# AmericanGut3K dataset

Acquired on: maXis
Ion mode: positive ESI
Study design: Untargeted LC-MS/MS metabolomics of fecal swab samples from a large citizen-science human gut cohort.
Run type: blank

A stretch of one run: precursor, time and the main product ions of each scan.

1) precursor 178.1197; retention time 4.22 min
178.123:100
119.049:14
92.061:6
158.833:6
145.101:6
154.942:6
141.948:5
125.966:5
116.001:4

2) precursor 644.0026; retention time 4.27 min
644.008:100
641.006:33
462.007:12
616.013:10
602.020:10
160.941:10
600.999:10
496.998:9
581.312:8
569.500:8
134.887:7
156.979:7
160.998:7
235.004:7

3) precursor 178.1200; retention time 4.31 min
178.122:100
119.047:25
159.013:12
163.101:9
140.996:9
74.931:7
159.987:5
169.939:5

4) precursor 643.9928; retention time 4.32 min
412.950:100
163.039:97
356.043:97
251.001:92
602.019:85
641.510:74
421.067:69
622.034:69
638.909:69
177.021:67
552.048:64
640.953:62
590.459:59
601.831:59

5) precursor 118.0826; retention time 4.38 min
118.086:100
98.018:11
76.930:6

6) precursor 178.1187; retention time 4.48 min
178.121:100
119.050:20
91.046:5
128.950:5
158.955:4
148.084:4

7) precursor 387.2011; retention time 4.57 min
387.196:100
341.189:12
224.022:11
369.228:11
239.015:9
267.030:9
133.964:8
332.017:8
193.039:8
261.056:8
99.995:7
248.978:7
336.006:7
208.183:7

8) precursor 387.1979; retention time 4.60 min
387.200:100
385.298:10
341.193:5
275.168:4
385.346:4
233.019:3
348.084:3
206.071:3
291.012:3
367.214:3
329.168:3
322.956:3
116.999:3
329.005:2

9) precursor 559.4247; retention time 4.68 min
541.397:100
175.136:81
233.163:45
559.418:41
193.123:40
243.214:39
485.004:36
542.391:32
449.552:30
175.110:24
389.249:24
462.251:24
156.980:22
309.244:21

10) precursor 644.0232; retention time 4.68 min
276.160:100
559.997:85
573.152:85
173.003:79
197.003:79
640.990:74
641.758:74
290.054:68
360.969:68
602.016:68
266.916:65
481.973:65
456.916:62
314.270:59

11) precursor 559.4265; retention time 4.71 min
541.409:100
175.132:82
453.014:81
334.913:53
118.091:50
159.141:48
542.398:48
291.206:47
521.032:45
445.215:42
160.998:40
528.965:40
510.752:39
339.034:37

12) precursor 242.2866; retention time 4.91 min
242.284:100
176.952:8
240.131:7
191.003:6
219.121:6
230.094:6
90.948:6
207.143:5

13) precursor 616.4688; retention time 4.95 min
455.986:100
245.932:89
413.976:82
331.949:78
475.991:78
243.939:76
254.924:71
269.937:69
247.933:66
225.928:65
540.001:61
289.945:56
210.920:55
477.987:54

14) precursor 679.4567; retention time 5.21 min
679.466:100
657.056:10
350.260:9
79.023:8
233.069:8
286.892:8
633.040:8
253.029:7
136.008:7
163.036:7
619.800:6
674.950:6
288.016:6
356.833:6

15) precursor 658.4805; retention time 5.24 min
117.090:100
233.172:60
175.130:41
291.214:19
349.251:18
367.280:13
407.294:13
658.477:10
251.197:9
234.174:8
195.049:8
264.156:7
309.226:7
439.207:7

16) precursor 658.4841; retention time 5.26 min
117.091:100
233.174:34
175.135:26
291.214:25
115.077:10
176.136:8
292.221:7
135.098:7
512.078:6
367.269:6
485.056:5
580.935:5
465.347:5
182.107:5

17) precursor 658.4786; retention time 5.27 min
117.090:100
175.133:64
233.173:28
291.219:18
176.137:10
407.298:10
115.079:9
349.253:8
658.473:8
524.390:8
173.114:8
523.365:6
234.173:6
135.102:5

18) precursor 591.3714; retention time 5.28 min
591.372:100
545.314:5
588.450:5
584.115:4
268.991:4
304.917:4
546.974:4
550.952:4
115.070:3
568.973:3
233.764:3
547.041:3
281.128:3
387.219:3

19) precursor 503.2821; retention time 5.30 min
503.283:100
87.042:14
289.894:10
298.783:10
290.216:9
205.118:9
459.121:9
462.040:9
341.245:9
499.121:9
291.062:9
136.957:8
242.104:8
334.119:8

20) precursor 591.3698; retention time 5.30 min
591.372:100
487.318:11
188.062:10
354.859:10
391.357:10
484.691:10
295.129:8
198.122:7
292.965:7
312.896:7
371.157:7
586.675:7
177.015:7
529.015:6

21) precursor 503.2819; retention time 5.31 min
503.283:100
457.272:14
328.173:5
398.009:5
399.231:5
163.060:5
351.947:4
391.789:4
458.273:4
173.072:4
328.028:4
475.170:4
80.947:4
233.217:4

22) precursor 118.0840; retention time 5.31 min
118.086:100
76.920:6
108.914:5
90.893:4

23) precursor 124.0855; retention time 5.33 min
124.088:100
114.959:5

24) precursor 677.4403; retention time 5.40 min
677.443:100
118.098:11
674.504:10
582.988:10
359.828:9
619.097:9
118.967:8
633.031:8
89.058:8
439.776:8
587.005:8
250.098:7
261.027:7
263.898:7

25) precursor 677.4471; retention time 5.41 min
675.458:100
561.229:94
354.951:83
162.993:80
418.244:80
175.982:71
366.252:71
553.048:71
181.045:63
337.178:60
235.152:54
316.914:54
466.332:54
339.266:49

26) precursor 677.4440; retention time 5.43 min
677.448:100
413.895:11
234.098:10
99.984:9
553.062:9
307.228:8
597.985:8
495.029:7
617.926:7
299.131:7
251.188:7
343.105:7
420.174:7
636.198:7

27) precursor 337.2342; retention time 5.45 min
337.231:100
276.985:6
296.152:5
175.148:5
335.196:5
245.108:4
255.957:4
271.049:4
335.299:4

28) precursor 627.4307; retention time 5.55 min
624.033:100
625.025:23
625.238:14
269.938:12
248.911:11
289.939:11
274.943:11
175.134:10
87.045:10
248.989:9
267.940:9
467.028:9
291.941:8
228.971:7

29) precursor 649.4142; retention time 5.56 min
649.406:100
603.402:18
318.076:7
306.849:6
586.055:6
646.469:6
596.511:6
211.041:6
177.113:5
325.947:5
573.040:4
434.948:4
399.171:4
605.298:4

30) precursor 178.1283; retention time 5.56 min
119.049:100
167.022:33
94.017:20
91.057:14
104.931:13
136.937:13

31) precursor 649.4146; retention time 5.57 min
649.414:100
603.398:14
83.050:11
460.983:10
635.013:8
414.217:7
504.209:6
604.410:6
402.178:6
487.025:5
640.044:5
257.029:5
603.450:5
607.942:5

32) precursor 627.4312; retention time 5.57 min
624.033:100
625.250:22
625.039:14
203.124:14
623.044:12
415.953:10
479.988:9
623.825:9
233.180:9
281.104:8
334.928:8
617.320:8
101.077:8
287.946:8

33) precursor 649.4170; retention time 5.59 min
649.408:100
603.402:11
646.283:8
430.139:8
211.035:7
603.819:7
587.017:6
598.022:6
296.851:6
608.159:5
271.146:5
597.062:5
367.198:5
523.342:5

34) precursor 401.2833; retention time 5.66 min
401.289:100
367.000:18
377.001:16
296.078:12
256.127:11
383.298:10
216.973:9
284.143:9
316.946:9
355.186:9
115.958:8
192.890:8
289.934:8
226.757:7

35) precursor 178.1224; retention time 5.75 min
178.120:100
119.051:19
137.101:12
116.997:6
155.955:6
136.087:5
137.966:5
149.023:5
152.023:5

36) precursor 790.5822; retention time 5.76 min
790.585:100
175.131:74
468.949:43
221.017:40
117.091:35
487.330:35
645.033:35
152.024:33
233.176:33
368.045:32
578.167:32
157.100:30
286.971:30
454.100:30

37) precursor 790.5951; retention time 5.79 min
790.595:100
773.562:33
535.098:30
147.012:25
175.134:23
437.976:23
733.490:23
605.567:22
99.079:21
157.027:21
357.072:20
429.285:20
640.990:20
176.138:19

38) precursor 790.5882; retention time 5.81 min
790.594:100
117.091:27
782.657:27
658.055:26
251.178:24
112.991:23
185.962:21
272.073:20
580.305:18
709.905:18
193.098:17
399.194:16
571.180:14
704.388:14

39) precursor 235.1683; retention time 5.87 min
235.167:100
179.105:12
150.932:8
99.989:6
195.028:5
210.954:5
178.926:4

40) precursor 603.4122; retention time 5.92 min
603.406:100
561.348:10
319.237:8
135.109:8
107.966:7
293.206:6
428.204:6
579.834:6
189.031:5
571.060:5
601.415:5
317.209:4
454.782:4
571.260:4

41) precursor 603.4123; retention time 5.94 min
603.410:100
558.021:12
288.876:7
80.941:6
255.026:6
528.352:5
472.963:4

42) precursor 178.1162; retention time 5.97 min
119.048:100
174.013:96

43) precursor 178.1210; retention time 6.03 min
178.122:100
119.049:19
114.971:10
150.099:9
120.053:8
120.088:5

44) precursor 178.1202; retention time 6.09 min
178.122:100
119.050:22
91.052:12
128.954:7
119.032:6
134.010:5

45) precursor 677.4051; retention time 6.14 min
677.410:100
573.368:15
631.384:14
417.095:11
674.475:11
503.298:10
674.430:10
162.998:8
675.470:8
87.046:7
162.074:7
201.012:6
607.420:6
145.085:6

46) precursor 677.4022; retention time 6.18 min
677.409:100
675.230:8
631.393:7
675.478:7
402.810:6
674.494:6
309.855:5
223.035:5
473.859:5
357.947:4
599.322:4
241.096:4
283.046:4
557.293:4

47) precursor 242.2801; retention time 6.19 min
242.283:100
154.099:12
197.017:10
218.046:7
142.946:6

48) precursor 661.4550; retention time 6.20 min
661.455:100
586.388:8
227.195:8
374.733:7
317.210:7
627.854:7
196.049:6
367.108:6
658.413:6
525.051:6
301.150:5
515.323:5
659.374:5
389.026:4

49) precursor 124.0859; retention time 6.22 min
124.086:100
121.032:10
84.043:9
83.060:6

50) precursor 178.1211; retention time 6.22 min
178.122:100
119.047:19
91.051:14
149.090:7
145.087:6
168.983:5

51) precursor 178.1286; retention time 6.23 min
119.047:100
125.044:53
151.061:33
150.992:24

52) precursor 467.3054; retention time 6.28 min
467.307:100
81.031:15
119.085:15
426.047:13
214.096:12
440.804:10
161.117:8
289.126:8
117.089:8
153.087:8
294.878:8
447.186:7
451.116:7
82.072:7

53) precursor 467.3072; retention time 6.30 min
467.308:100
117.089:9
295.231:8
229.971:7
119.084:6
156.984:6
347.223:6
132.115:5
291.219:5
421.237:5
295.024:5
433.121:5
313.194:5
313.273:5

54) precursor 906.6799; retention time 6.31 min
906.680:100
903.563:38
645.972:36
816.554:35
869.007:32
904.561:32
99.079:27
889.635:26
117.091:23
380.040:23
789.079:22
245.154:21
507.945:21
563.360:21

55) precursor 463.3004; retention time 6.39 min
463.301:100
147.121:11
288.828:11
151.014:10
195.124:9
136.079:7
461.273:7
164.929:7
199.027:7
377.194:7
401.197:7
383.347:6
386.329:6
353.167:5

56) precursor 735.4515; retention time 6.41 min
735.451:100
689.432:8
234.071:7
586.988:7
131.059:6
197.114:6
594.344:6
732.414:6
675.467:6
184.080:6
505.071:6
694.161:6
481.894:5
733.307:5

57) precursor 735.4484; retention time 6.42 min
735.456:100
690.441:8
631.414:7
459.253:7
573.377:7
610.951:6
139.039:6
358.188:6
691.524:6
609.316:6
733.550:6
323.100:5
452.142:5
731.519:5

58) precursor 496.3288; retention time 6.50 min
496.331:100
494.570:18
476.314:17
442.229:14
215.143:11
364.185:10
233.178:9
241.019:9
150.052:8
476.376:8
440.311:8
482.219:8
186.120:7
258.280:7

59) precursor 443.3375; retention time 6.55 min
443.335:100
142.949:17
389.434:9
283.125:8
239.112:7
173.956:7
393.937:7
380.284:6
275.095:5

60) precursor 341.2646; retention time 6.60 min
341.268:100
176.977:12
85.100:11
169.065:10
237.002:10
287.199:8
339.271:8
322.358:5

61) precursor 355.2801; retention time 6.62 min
355.280:100
331.297:27
313.312:14
101.059:12
139.143:11
86.046:9
311.950:8
315.299:8
131.088:7
332.289:7
113.076:7
159.112:7
234.091:6
329.301:6

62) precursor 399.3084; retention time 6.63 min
399.304:100
397.331:12
397.291:11
342.206:11
80.947:8
84.079:8
270.002:8
212.917:7
89.062:7
219.211:6
284.874:6
377.465:6
319.845:5
377.229:4

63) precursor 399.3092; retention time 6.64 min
399.310:100
247.940:5
233.004:5
152.009:4
397.319:4
397.287:4
284.909:4
272.195:3
397.378:3
153.047:3
306.276:3
373.969:3
308.291:3
343.215:3

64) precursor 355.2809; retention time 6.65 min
355.286:100
331.308:21
147.088:13
333.296:11
77.005:9
294.139:8
113.077:8
240.965:8
90.977:7
227.177:7
350.901:7
247.218:7
314.310:7
338.339:6

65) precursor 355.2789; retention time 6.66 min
355.281:100
332.305:10
117.075:9
314.301:9
112.062:8
325.023:7
79.020:7
77.005:6
331.302:6
148.080:6
105.072:5
158.964:5
180.076:5
293.255:5

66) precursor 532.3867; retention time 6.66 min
532.384:100
495.326:25
199.093:14
329.162:12

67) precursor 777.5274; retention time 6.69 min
735.476:100
520.015:81
380.786:76
242.127:74
770.991:67
774.571:67
209.911:64
775.554:64
117.095:62
654.382:60
449.833:57
179.168:55
480.317:55
233.161:52

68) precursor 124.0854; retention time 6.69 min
124.086:100
107.063:4
79.054:3
95.049:3

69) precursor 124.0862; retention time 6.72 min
124.087:100
110.081:4

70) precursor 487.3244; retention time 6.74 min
485.214:100
369.957:97
131.087:85
285.201:85
137.132:79
366.096:70
484.480:70
427.296:67
483.023:67
245.848:64
263.107:61
389.175:58
198.138:52
472.407:52

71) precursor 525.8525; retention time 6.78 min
133.086:100
509.418:92
327.200:82
117.090:57
152.057:47
284.904:43
497.181:43
472.296:42
506.352:39
251.141:38
239.141:35
157.104:31
208.923:31
221.131:31

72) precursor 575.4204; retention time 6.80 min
575.412:100
242.283:25
572.448:13
243.293:10
187.151:9
214.967:9
230.040:9
535.354:8
475.305:7
572.035:7
147.015:7
499.318:7
513.133:7
398.889:6

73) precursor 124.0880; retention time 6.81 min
124.086:100
123.091:13
124.050:5

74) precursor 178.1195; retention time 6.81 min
178.122:100
119.050:14
91.054:7

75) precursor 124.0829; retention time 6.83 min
80.053:100

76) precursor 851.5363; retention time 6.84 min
851.533:100
198.087:8
89.059:8
849.388:7
215.142:7
319.104:7
367.262:7
453.100:6
848.583:6
174.101:6
814.995:5
178.965:5
780.204:5
805.533:5

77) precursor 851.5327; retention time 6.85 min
851.536:100
805.539:12
174.056:12
749.508:10
89.049:10
847.595:9
796.131:9
849.344:9
83.086:8
807.527:8
283.247:7
806.546:7
835.229:7
315.193:6

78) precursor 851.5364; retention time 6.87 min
851.533:100
805.525:25
87.040:13
101.095:11
231.138:11
806.518:10
168.080:9
372.056:9
145.084:8
485.174:8
590.429:8
631.930:8
226.251:7
331.181:7

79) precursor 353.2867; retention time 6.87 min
331.303:100
77.007:27
230.142:20
121.069:19
195.126:18
158.961:15
149.097:14
208.082:12
332.290:12
157.083:12
163.112:12
295.280:11
224.035:10
296.102:10

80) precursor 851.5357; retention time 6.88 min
851.534:100
203.138:7
848.583:7
504.196:6
805.535:6
839.570:5
209.169:5
88.049:4
577.262:4
311.203:4
355.280:4
503.850:4
708.948:4
842.483:4

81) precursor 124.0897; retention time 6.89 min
124.086:100
84.043:10
79.056:6
81.068:3

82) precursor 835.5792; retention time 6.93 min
835.578:100
832.650:12
356.282:9
803.449:9
170.123:8
527.891:8
758.881:8
831.625:8
596.395:7
833.530:7
833.631:7
663.900:6
799.068:6
768.026:6

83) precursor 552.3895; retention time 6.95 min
186.127:100
161.132:37
387.241:37
494.370:36
116.078:35
150.105:32
302.714:31
320.220:31
175.132:30
244.154:29
487.859:29
177.021:23
364.148:23
243.282:22

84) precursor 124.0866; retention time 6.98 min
124.086:100
83.061:3

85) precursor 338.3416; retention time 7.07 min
338.344:100
322.321:13
123.117:11
139.140:11
111.076:10
121.101:10
233.230:10
114.090:10
198.182:10
280.207:10
223.242:9
268.272:9
109.100:8
171.134:8

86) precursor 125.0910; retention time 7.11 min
96.081:100

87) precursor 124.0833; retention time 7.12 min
124.087:100
107.058:7

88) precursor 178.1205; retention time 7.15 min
178.121:100
119.049:34

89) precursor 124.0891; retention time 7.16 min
124.086:100
83.061:3
107.060:3

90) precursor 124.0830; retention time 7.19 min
124.085:100
83.062:2

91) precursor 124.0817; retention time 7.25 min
78.038:100
83.062:82
